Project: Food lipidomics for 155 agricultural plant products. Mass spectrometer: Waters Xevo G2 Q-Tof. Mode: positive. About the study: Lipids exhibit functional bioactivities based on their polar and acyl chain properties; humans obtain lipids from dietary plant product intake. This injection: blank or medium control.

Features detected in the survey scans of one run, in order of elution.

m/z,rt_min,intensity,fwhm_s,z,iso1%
111.093,7.60,2.7e2,1,-,-
280.225,7.61,4.4e2,3,-,-
207.160,7.61,2.8e2,1,-,-
156.118,7.61,2.5e2,1,-,-
338.338,7.61,4.8e2,3,-,-
285.224,7.61,4.5e2,2,-,-
151.097,7.61,3.4e2,3,-,-
125.110,7.62,2.6e2,5,-,-
766.701,7.62,3.9e2,1,-,-
237.182,7.62,2.3e2,4,-,-
795.716,7.62,2.1e2,2,-,-
768.685,7.63,3.6e2,1,-,-
780.696,7.63,3.3e2,2,-,-
198.157,7.64,2.6e2,2,-,-
183.145,7.64,5.2e2,1,-,-
156.113,7.64,2.6e2,2,-,-
690.501,7.64,2.0e2,3,-,-
167.033,7.65,6.3e2,4,-,-
427.377,7.65,5.5e2,2,-,-
301.213,7.65,5.2e2,3,-,-
207.155,7.65,5.2e2,2,-,-
128.106,7.65,4.7e2,2,-,-
767.689,7.65,2.2e2,2,-,-
206.155,7.65,2.0e2,7,-,-
149.021,7.65,6.5e2,3,-,-
155.118,7.65,2.7e2,1,-,-
755.688,7.66,3.8e2,5,-,-
183.148,7.66,4.6e2,3,-,-
436.340,7.66,2.4e2,2,-,-
338.336,7.67,4.2e2,2,-,-
181.122,7.67,5.4e2,2,-,-
781.696,7.67,2.6e2,2,-,-
219.175,7.67,2.6e2,2,-,-
111.094,7.67,2.2e2,2,-,-
393.288,7.68,3.3e2,2,-,-
129.100,7.68,3.3e2,2,-,-
1059.288,7.68,2.8e2,3,-,-
205.085,7.68,2.1e2,3,-,-
191.077,7.68,2.0e2,2,-,-
792.699,7.68,6.0e2,1,-,-
428.376,7.69,5.0e2,2,-,-
782.718,7.69,2.8e2,3,-,-
125.102,7.69,2.0e2,4,-,-
793.708,7.70,4.8e2,3,-,-
1096.309,7.70,2.9e2,2,-,-
248.162,7.70,2.1e2,2,-,-
792.680,7.70,2.8e2,1,-,-
129.104,7.71,5.1e2,3,-,-
183.100,7.71,3.9e2,2,-,-
251.183,7.71,2.6e2,4,-,-
237.107,7.71,2.5e2,2,-,-
1058.303,7.71,5.2e2,5,-,-
754.685,7.71,6.5e2,2,-,-
450.351,7.71,2.6e2,3,-,-
894.754,7.71,2.2e2,3,-,-
450.367,7.72,4.6e2,1,-,-
769.710,7.72,3.4e2,2,-,-
796.750,7.72,2.2e2,2,-,-
834.742,7.72,3.4e2,3,-,-
156.111,7.72,3.0e2,2,-,-
1057.277,7.72,2.4e2,2,-,-
139.122,7.72,2.3e2,3,-,-
792.700,7.73,5.6e2,2,-,-
151.125,7.73,3.6e2,8,-,-
207.155,7.73,2.9e2,3,-,-
209.084,7.73,2.0e2,3,-,-
207.161,7.74,5.7e2,2,-,-
821.733,7.74,2.4e2,3,-,-
158.158,7.74,2.1e2,2,-,-
171.133,7.76,2.9e2,5,-,-
217.109,7.76,2.8e2,2,-,-
781.697,7.76,4.4e2,7,-,-
199.174,7.76,4.3e2,2,-,-
251.187,7.76,3.5e2,5,-,-
451.366,7.76,2.7e2,3,-,-
279.094,7.76,2.4e2,2,-,-
219.176,7.76,2.3e2,2,-,-
125.110,7.76,2.7e2,3,-,-
139.125,7.77,5.0e2,2,-,-
794.717,7.77,4.6e2,1,-,-
199.166,7.77,4.1e2,6,-,-
1035.356,7.77,2.4e2,2,-,-
151.120,7.77,3.2e2,5,-,-
998.325,7.77,2.8e2,2,-,-
251.126,7.77,2.4e2,2,-,-
279.161,7.78,5.1e2,2,-,-
183.142,7.78,4.0e2,1,-,-
999.327,7.78,2.9e2,2,-,-
138.066,7.78,2.2e2,2,-,-
818.699,7.78,2.3e2,3,-,-
818.732,7.79,3.1e2,2,-,-
195.118,7.79,3.2e2,2,-,-
183.152,7.80,4.4e2,2,-,-
819.734,7.80,4.0e2,2,-,-
806.725,7.80,2.7e2,3,-,-
129.100,7.80,3.5e2,2,-,-
128.108,7.80,5.3e2,2,-,-
450.356,7.80,3.5e2,2,-,-
125.106,7.80,3.0e2,4,-,-
209.080,7.80,2.6e2,3,-,-
